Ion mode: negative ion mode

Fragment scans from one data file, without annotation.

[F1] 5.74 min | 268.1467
266.1510 <0.133>
265.1479 <1.000>

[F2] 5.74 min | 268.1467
268.1481 <1.000>
98.9640 <0.047>
98.9557 <0.232>

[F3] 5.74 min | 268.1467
268.1480 <1.000>
98.9639 <0.035>
98.9557 <0.175>

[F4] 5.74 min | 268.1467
268.1480 <1.000>
98.9561 <0.158>

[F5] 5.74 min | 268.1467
268.1480 <1.000>
98.9561 <0.246>

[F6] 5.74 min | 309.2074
309.2077 <1.000>
291.1968 <0.186>
247.2069 <0.112>

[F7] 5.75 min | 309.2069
309.2069 <1.000>

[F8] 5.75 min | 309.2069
309.2075 <1.000>
291.1969 <0.175>
247.2068 <0.108>

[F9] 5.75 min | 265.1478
265.1479 <1.000>

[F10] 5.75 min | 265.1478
265.1481 <1.000>
96.9602 <0.232>

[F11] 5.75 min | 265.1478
265.1479 <1.000>
96.9601 <0.318>

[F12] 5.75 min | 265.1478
265.1481 <1.000>
96.9601 <0.272>

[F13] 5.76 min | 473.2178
473.2217 <1.000>
431.2073 <0.616>
87.0087 <0.976>
59.0135 <0.610>

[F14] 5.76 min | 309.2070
309.2081 <1.000>
291.1968 <0.206>
247.2069 <0.134>

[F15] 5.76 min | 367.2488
323.2591 <1.000>

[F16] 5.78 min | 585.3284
585.3284 <1.000>
427.2126 <0.075>

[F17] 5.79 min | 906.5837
906.5843 <1.000>

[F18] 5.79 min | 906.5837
906.5848 <0.247>
640.4296 <0.113>
265.1481 <1.000>
96.9601 <0.141>

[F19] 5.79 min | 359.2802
359.2803 <1.000>

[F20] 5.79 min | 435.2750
435.2750 <1.000>

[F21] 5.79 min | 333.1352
333.1351 <1.000>

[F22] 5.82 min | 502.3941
502.3942 <0.298>
501.3908 <1.000>

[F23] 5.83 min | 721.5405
721.5406 <1.000>

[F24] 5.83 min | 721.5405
721.5419 <0.132>
265.1482 <1.000>
96.9601 <0.093>

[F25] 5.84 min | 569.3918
569.3918 <1.000>
294.2153 <0.078>
293.2121 <0.409>

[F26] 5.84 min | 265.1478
265.1478 <0.585>
96.9599 <1.000>

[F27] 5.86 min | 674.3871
674.3865 <1.000>

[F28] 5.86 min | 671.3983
671.3991 <0.291>
608.4033 <0.037>
341.2199 <0.024>
61.9881 <1.000>

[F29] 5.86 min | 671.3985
608.4026 <0.046>
409.2350 <0.016>
391.2256 <0.039>
341.2190 <0.022>
279.2328 <0.029>
255.2330 <0.077>
152.9959 <0.037>
78.9590 <0.025>
61.9881 <1.000>

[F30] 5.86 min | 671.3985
671.4006 <0.191>
608.4037 <0.045>
409.2355 <0.037>
391.2256 <0.099>
279.2327 <0.077>
255.2329 <0.206>
152.9958 <0.098>
78.9590 <0.070>
61.9881 <1.000>

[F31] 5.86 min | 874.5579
874.5580 <1.000>

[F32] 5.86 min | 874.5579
874.5583 <0.106>
265.1478 <1.000>
96.9600 <0.125>

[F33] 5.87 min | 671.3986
671.3995 <0.241>
608.4036 <0.029>
341.2193 <0.020>
61.9880 <1.000>

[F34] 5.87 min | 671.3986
671.4000 <0.306>
608.4032 <0.039>
341.2197 <0.022>
61.9881 <1.000>

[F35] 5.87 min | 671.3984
608.4003 <0.014>
391.2258 <0.018>
341.2187 <0.016>
255.2327 <0.030>
152.9958 <0.017>
78.9590 <0.028>
61.9881 <1.000>

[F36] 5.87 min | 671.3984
608.4024 <0.019>
391.2258 <0.038>
341.2196 <0.017>
279.2330 <0.019>
255.2330 <0.059>
152.9959 <0.036>
78.9589 <0.064>
61.9880 <1.000>

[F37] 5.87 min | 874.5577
265.1480 <0.876>
96.9601 <1.000>
79.9571 <0.016>

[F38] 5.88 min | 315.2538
315.2538 <1.000>

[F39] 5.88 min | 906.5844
906.5845 <1.000>

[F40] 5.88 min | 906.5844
906.5834 <0.180>
297.1531 <0.068>
265.1481 <1.000>
96.9601 <0.119>

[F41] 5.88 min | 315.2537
315.2541 <1.000>
297.2436 <0.047>

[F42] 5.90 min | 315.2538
315.2542 <1.000>
141.1285 <0.067>

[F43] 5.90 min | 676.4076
676.4080 <1.000>

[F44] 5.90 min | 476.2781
476.2785 <0.607>
279.2331 <1.000>

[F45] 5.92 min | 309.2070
309.2070 <1.000>

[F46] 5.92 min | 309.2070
309.2071 <0.916>
291.1967 <1.000>
209.1184 <0.474>

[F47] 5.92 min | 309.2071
309.2071 <1.000>
291.1968 <0.875>
209.1186 <0.413>

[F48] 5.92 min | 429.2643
429.2642 <1.000>
208.0741 <0.119>

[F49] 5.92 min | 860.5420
860.5422 <1.000>

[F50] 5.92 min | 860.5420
860.5432 <0.080>
265.1479 <1.000>
96.9602 <0.124>

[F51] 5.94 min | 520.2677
520.2678 <1.000>

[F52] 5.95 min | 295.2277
295.2277 <1.000>

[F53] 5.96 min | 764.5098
764.5096 <1.000>

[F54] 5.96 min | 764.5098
764.5124 <0.091>
265.1478 <1.000>
96.9600 <0.095>

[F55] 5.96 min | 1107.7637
1107.7635 <1.000>

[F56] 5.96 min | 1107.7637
498.3554 <1.000>
130.0873 <0.360>

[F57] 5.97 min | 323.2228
323.2229 <1.000>

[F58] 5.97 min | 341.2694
341.2694 <1.000>
323.2227 <0.266>

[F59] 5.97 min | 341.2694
341.2697 <1.000>
311.2593 <0.116>

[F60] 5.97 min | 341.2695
341.2696 <1.000>
311.2593 <0.161>
